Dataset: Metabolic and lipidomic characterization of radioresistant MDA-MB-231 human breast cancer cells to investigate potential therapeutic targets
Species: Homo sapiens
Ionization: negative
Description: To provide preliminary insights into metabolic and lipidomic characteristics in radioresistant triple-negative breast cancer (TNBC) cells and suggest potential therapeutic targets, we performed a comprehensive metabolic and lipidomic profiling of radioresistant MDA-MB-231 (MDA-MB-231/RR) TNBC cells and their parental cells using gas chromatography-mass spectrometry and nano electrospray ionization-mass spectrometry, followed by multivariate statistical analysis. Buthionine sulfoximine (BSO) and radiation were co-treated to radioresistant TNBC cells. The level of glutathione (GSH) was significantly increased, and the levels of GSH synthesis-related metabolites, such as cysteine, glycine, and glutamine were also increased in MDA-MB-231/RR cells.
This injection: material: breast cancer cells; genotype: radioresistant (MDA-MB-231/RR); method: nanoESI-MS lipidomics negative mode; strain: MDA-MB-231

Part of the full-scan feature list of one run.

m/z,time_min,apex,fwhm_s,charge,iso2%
631.2,1.62,5.6e3,1,-,-
834.2,1.62,5.4e3,7,-,-
597.7,1.62,5.3e3,10,-,-
626.2,1.62,3.9e3,6,-,-
1037.5,1.62,3.4e3,4,-,-
592.8,1.62,3.3e3,5,-,-
638.2,1.62,3.3e3,9,-,-
628.4,1.62,3.0e3,7,-,-
1090.3,1.62,3.0e3,1,1,-
774.7,1.62,3.0e3,7,-,-
885.6,1.62,7.0e3,6,-,-
667.2,1.62,3.7e3,5,-,-
719.6,1.62,3.0e3,2,-,-
818.5,1.62,4.1e3,3,-,-
750.6,1.62,3.6e3,5,-,-
887.6,1.63,5.4e3,4,1,-
588.8,1.63,4.9e3,3,-,-
632.1,1.63,4.8e3,1,-,-
590.4,1.63,4.3e3,1,-,-
1089.1,1.63,3.6e3,8,-,-
576.6,1.63,3.0e3,2,-,-
1059.9,1.63,3.0e3,5,-,-
568.2,1.63,6.7e3,4,1,-
509.0,1.63,6.4e3,4,-,-
614.0,1.63,6.4e3,2,-,-
590.0,1.63,5.9e3,6,-,-
560.2,1.63,5.9e3,1,-,-
630.7,1.63,5.7e3,4,-,-
1038.9,1.63,4.6e3,4,-,-
1041.0,1.63,4.6e3,3,-,-
636.4,1.63,3.6e3,3,-,-
1086.7,1.63,3.5e3,4,-,-
1062.9,1.63,3.4e3,2,-,-
638.1,1.63,3.3e3,4,-,-
656.5,1.63,3.0e3,2,-,-
511.5,1.63,4.0e3,2,-,-
579.7,1.63,3.5e3,4,-,-
623.3,1.63,3.1e3,11,-,-
629.3,1.63,3.2e3,2,-,-
791.6,1.63,3.1e3,1,-,-
1012.3,1.63,3.1e3,5,-,-
578.1,1.63,7.9e3,6,-,-
587.8,1.63,6.5e3,2,-,-
1066.8,1.63,6.2e3,3,-,-
666.2,1.63,6.0e3,4,-,-
597.3,1.63,5.1e3,9,-,-
644.0,1.63,3.3e3,5,-,-
641.6,1.63,3.2e3,5,-,-
627.6,1.63,3.2e3,6,-,-
508.3,1.63,3.2e3,6,-,-
639.2,1.63,3.1e3,2,-,-
624.2,1.63,3.1e3,4,-,-
538.7,1.64,4.7e3,1,-,-
567.5,1.64,4.6e3,2,-,-
834.8,1.64,4.3e3,3,-,-
804.7,1.64,4.1e3,4,-,-
810.7,1.64,3.5e3,1,-,-
510.1,1.64,2.9e3,3,-,-
538.4,1.64,5.5e3,2,-,-
568.4,1.64,5.5e3,2,-,-
534.3,1.64,4.8e3,3,-,-
1069.5,1.64,3.5e3,8,-,-
1114.8,1.64,3.2e3,2,-,-
631.6,1.64,3.5e3,2,-,-
625.0,1.64,3.0e3,8,-,-
595.5,1.64,6.1e3,1,-,-
804.5,1.64,4.9e3,2,-,-
625.5,1.64,3.0e3,1,-,-
658.8,1.64,2.9e3,10,-,-
588.2,1.65,7.3e3,5,-,-
539.1,1.65,7.0e3,6,-,-
592.1,1.65,6.0e3,7,-,-
666.2,1.65,5.9e3,2,-,-
591.1,1.65,4.1e3,4,-,-
569.1,1.65,3.7e3,5,-,-
587.8,1.65,6.7e3,3,-,-
887.5,1.65,3.4e3,5,-,-
602.0,1.65,2.9e3,4,-,-
626.3,1.65,3.2e3,1,-,-
595.2,1.65,7.9e3,10,-,-
833.6,1.65,7.3e3,2,-,-
550.1,1.65,4.9e3,6,-,-
590.5,1.65,4.3e3,3,-,-
718.5,1.65,4.3e3,1,-,-
634.2,1.65,4.0e3,3,-,-
484.4,1.65,3.0e3,9,-,-
732.2,1.65,2.9e3,6,-,-
757.8,1.66,7.9e3,1,-,-
567.2,1.66,7.2e3,6,-,-
1065.0,1.66,5.3e3,1,-,-
630.2,1.66,4.8e3,6,-,-
631.3,1.66,4.5e3,3,-,-
1068.6,1.66,4.3e3,3,-,-
599.3,1.66,3.1e3,4,-,-
762.8,1.66,2.9e3,1,-,-
570.2,1.66,2.9e3,7,-,-
511.0,1.66,7.5e3,2,1,-
568.2,1.66,6.9e3,1,-,-
614.0,1.66,6.6e3,5,-,-
835.5,1.66,5.3e3,5,-,-
615.1,1.66,5.0e3,6,-,-
1068.0,1.66,5.0e3,7,1,-
835.6,1.66,4.8e3,5,-,-
600.1,1.66,4.6e3,10,-,-
552.2,1.66,4.3e3,7,-,-
641.8,1.66,3.9e3,2,-,-
819.4,1.66,3.8e3,6,-,-
783.1,1.66,3.6e3,2,-,-
1033.7,1.66,3.5e3,2,-,-
628.1,1.66,3.3e3,5,-,-
1058.4,1.66,3.3e3,2,-,-
573.2,1.66,3.2e3,2,-,-
628.3,1.66,3.0e3,3,-,-
812.0,1.66,3.0e3,7,-,-
1068.5,1.66,6.9e3,1,-,-
831.4,1.66,6.8e3,4,-,-
784.5,1.66,6.6e3,8,-,-
833.8,1.66,6.2e3,7,-,-
1063.3,1.66,4.6e3,2,-,-
604.9,1.66,4.0e3,4,-,-
577.0,1.66,3.6e3,5,-,-
617.8,1.66,3.4e3,3,-,-
591.7,1.66,3.3e3,3,-,-
1111.2,1.66,3.0e3,4,-,-
578.4,1.66,5.7e3,1,-,-
789.8,1.66,4.8e3,3,-,-
635.9,1.66,4.5e3,5,-,-
550.9,1.66,4.4e3,3,-,-
1040.6,1.66,4.3e3,4,-,-
1089.5,1.66,4.2e3,4,1,-
804.8,1.66,3.6e3,3,-,-
507.2,1.66,3.4e3,4,-,-
837.7,1.66,3.2e3,3,1,-
759.2,1.66,8.1e3,1,-,-
536.6,1.66,7.7e3,1,-,-
613.1,1.66,6.6e3,5,-,-
613.4,1.66,6.2e3,6,-,-
588.7,1.66,4.2e3,6,-,-
782.1,1.66,3.9e3,4,-,-
618.1,1.66,3.8e3,4,-,-
818.6,1.66,3.6e3,4,1,-
1109.9,1.66,3.3e3,1,-,-
644.1,1.66,3.1e3,1,1,-
636.0,1.66,3.0e3,4,-,-
560.1,1.67,6.7e3,5,-,-
550.3,1.67,6.0e3,2,-,-
632.3,1.67,6.0e3,4,-,-
1067.5,1.67,5.7e3,5,-,-
885.8,1.67,5.1e3,2,-,-
540.2,1.67,4.6e3,5,1,-
1061.6,1.67,3.9e3,3,-,-
569.2,1.67,3.9e3,4,-,-
1070.6,1.67,3.5e3,4,1,-
814.2,1.67,3.2e3,6,-,-
861.6,1.67,3.0e3,3,1,-
1066.2,1.67,6.8e3,5,1,-
606.2,1.67,5.0e3,2,-,-
618.4,1.67,3.6e3,5,-,-
748.6,1.67,3.6e3,3,-,-
605.1,1.67,3.5e3,7,-,-
1084.7,1.67,3.3e3,2,1,-
812.3,1.67,3.2e3,2,-,-
556.1,1.67,3.1e3,4,-,-
612.3,1.67,7.2e3,7,-,-
1038.4,1.67,5.0e3,4,1,-
626.2,1.67,4.8e3,5,-,-
593.3,1.67,4.6e3,5,-,-
551.3,1.67,4.6e3,8,-,-
836.0,1.67,4.2e3,2,-,-
1041.1,1.67,4.2e3,2,1,-
634.4,1.67,3.9e3,5,-,-
577.3,1.67,3.9e3,7,-,-
1084.5,1.67,3.6e3,3,-,-
1060.3,1.67,3.5e3,2,1,-
1108.6,1.67,3.4e3,2,-,-
644.3,1.67,3.2e3,3,-,-
1054.6,1.67,3.1e3,2,-,-
761.3,1.67,7.7e3,5,-,-
831.9,1.67,6.6e3,6,-,-
1067.8,1.67,6.4e3,4,-,-
509.1,1.67,6.3e3,7,-,-
600.0,1.67,5.8e3,4,1,-
576.1,1.67,5.5e3,7,-,-
1065.6,1.67,5.2e3,2,-,-
1065.1,1.67,4.7e3,2,-,-
640.0,1.67,4.5e3,6,-,-
887.7,1.67,4.4e3,3,-,-
634.8,1.67,4.3e3,5,-,-
835.8,1.67,4.0e3,6,-,-
640.3,1.67,3.7e3,5,-,-
1036.2,1.67,3.4e3,2,1,-
772.2,1.67,3.2e3,4,-,-
758.5,1.68,7.6e3,3,-,-
580.3,1.68,6.4e3,8,-,-
1063.7,1.68,5.4e3,6,-,-
633.8,1.68,4.5e3,4,-,-
1069.2,1.68,4.5e3,3,1,-
1063.0,1.68,4.4e3,2,-,-
885.3,1.68,4.3e3,1,-,-
818.4,1.68,4.3e3,4,-,-
